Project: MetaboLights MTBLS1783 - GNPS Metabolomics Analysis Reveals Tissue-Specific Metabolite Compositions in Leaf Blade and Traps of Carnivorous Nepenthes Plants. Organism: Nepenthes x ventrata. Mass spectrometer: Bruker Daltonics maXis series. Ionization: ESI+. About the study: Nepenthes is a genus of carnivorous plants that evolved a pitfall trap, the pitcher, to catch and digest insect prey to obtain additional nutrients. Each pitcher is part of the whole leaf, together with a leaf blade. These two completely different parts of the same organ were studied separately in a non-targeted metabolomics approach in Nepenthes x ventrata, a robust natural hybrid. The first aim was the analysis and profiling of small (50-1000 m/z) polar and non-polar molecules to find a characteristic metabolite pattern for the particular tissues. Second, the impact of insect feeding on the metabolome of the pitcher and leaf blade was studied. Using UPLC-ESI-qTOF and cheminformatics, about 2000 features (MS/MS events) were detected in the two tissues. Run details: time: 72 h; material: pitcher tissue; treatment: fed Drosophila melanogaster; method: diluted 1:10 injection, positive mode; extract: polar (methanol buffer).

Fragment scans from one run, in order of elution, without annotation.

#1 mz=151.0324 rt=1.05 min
66.019 453
82.015 293
86.993 387
100.026 217
105.002 873
110.009 570
118.036 590
123.014 596
128.019 999
146.029 555

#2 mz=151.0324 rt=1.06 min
82.015 160
86.993 316
100.025 296
105.003 892
110.009 439
118.034 999
119.036 214
123.013 350
128.019 524
146.029 437

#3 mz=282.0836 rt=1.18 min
61.966 169
102.024 172
113.009 218
116.963 177
147.043 164
155.019 330
162.043 516
183.048 388
192.054 999
193.055 426

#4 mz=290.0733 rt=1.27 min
85.028 344
98.976 145
101.005 153
106.012 172
110.974 238
155.028 381
182.031 167
191.039 746
200.044 999
209.046 167

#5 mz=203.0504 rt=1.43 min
94.061 81
99.045 117
102.093 104
130.011 92
137.028 114
148.021 160
161.034 94
164.917 180
173.029 81
203.052 999

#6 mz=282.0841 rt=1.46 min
73.028 248
101.008 248
143.019 256
147.039 406
153.038 399
161.030 213
183.050 921
192.055 999
193.054 312
203.036 281

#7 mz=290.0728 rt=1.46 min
73.030 124
85.028 235
98.976 204
110.975 164
155.026 221
170.030 177
170.995 135
191.038 259
200.043 999
201.010 115

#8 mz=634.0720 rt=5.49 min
306.115 89
314.991 308
326.999 113
329.009 104
343.998 999
345.006 228
482.022 130
483.037 104
500.038 167
634.074 132

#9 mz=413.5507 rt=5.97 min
59.022 102
72.086 102
123.043 321
153.018 999
212.971 110
222.968 120
240.997 133
288.978 117
312.980 115
318.061 117

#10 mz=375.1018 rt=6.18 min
169.049 114
185.042 78
191.024 78
202.879 66
222.050 90
260.028 116
283.060 71
296.997 74
370.256 62
375.105 999

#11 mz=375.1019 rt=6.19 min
126.037 101
158.984 51
214.056 69
235.887 54
375.104 999

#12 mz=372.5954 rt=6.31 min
78.870 876
98.038 657
126.043 410
185.042 999
213.990 383
237.052 301
247.026 520
271.884 479
282.024 602
331.045 479

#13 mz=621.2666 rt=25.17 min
474.203 183
475.214 79
477.231 61
533.259 166
534.255 117
535.272 78
561.251 561
562.257 145
593.280 78
621.273 999

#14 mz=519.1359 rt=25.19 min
73.046 740
147.067 543
149.045 197
167.056 319
221.084 208
281.051 999
282.050 349
283.048 240
299.062 586
415.037 428

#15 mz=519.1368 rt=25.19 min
73.046 558
147.065 480
149.045 693
207.029 263
281.051 999
282.049 411
299.064 323
300.064 228
326.967 317
415.033 293

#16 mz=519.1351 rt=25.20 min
73.046 426
147.066 448
149.045 419
167.056 533
168.064 202
265.016 225
281.050 999
299.060 430
301.059 210
415.036 231

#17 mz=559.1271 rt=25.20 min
95.085 123
131.083 64
133.084 115
283.057 92
376.213 92
389.455 54
499.904 89
559.131 999

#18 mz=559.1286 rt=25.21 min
109.102 88
140.065 81
149.130 98
177.058 85
191.985 156
208.036 100
223.111 166
244.906 83
271.064 105
559.126 999

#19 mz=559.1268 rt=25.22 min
89.061 122
113.107 114
121.114 86
151.146 94
175.129 117
227.092 83
270.249 107
283.044 81
557.536 122
559.124 999

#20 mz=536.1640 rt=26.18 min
73.046 380
147.065 234
149.044 605
262.253 446
281.051 732
282.278 999
299.061 242
415.039 234
503.109 275
519.135 228

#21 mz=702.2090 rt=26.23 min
73.046 342
223.063 699
224.065 296
266.998 285
281.051 503
341.017 314
355.069 548
371.100 999
429.090 258
445.122 374

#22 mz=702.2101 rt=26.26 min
73.047 770
223.064 966
267.000 439
281.051 641
299.062 395
341.018 395
355.068 917
371.101 999
372.102 360
445.119 684

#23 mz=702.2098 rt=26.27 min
73.046 641
223.062 856
266.999 526
341.016 580
355.070 685
356.069 343
371.101 999
372.102 404
373.095 360
445.119 557

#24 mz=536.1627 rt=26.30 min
73.046 288
147.065 624
149.044 281
281.051 999
282.057 175
282.280 282
299.062 383
326.968 146
415.040 146
503.106 323

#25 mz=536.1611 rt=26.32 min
73.047 240
147.065 533
149.044 302
281.050 999
282.052 250
282.279 465
299.062 454
300.063 216
415.037 312
503.107 353

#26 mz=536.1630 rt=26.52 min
73.047 369
147.065 481
149.045 226
167.056 144
221.083 141
281.051 999
282.051 167
282.278 437
299.062 346
503.110 258

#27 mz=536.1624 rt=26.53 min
73.046 551
147.065 544
281.050 999
282.054 292
282.278 439
299.061 465
326.966 220
415.037 268
503.108 295
504.108 241

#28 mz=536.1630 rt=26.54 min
73.047 542
147.065 601
149.045 552
281.051 999
282.053 290
282.280 400
299.061 416
415.038 216
503.107 339
519.138 172

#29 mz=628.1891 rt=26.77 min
73.047 442
223.063 411
225.045 198
266.998 369
281.050 255
297.080 182
355.069 227
356.069 165
371.102 999
372.101 202

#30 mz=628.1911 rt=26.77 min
73.046 428
207.032 321
223.063 632
266.998 346
281.051 596
285.008 224
299.060 250
355.072 526
371.098 999
445.121 357
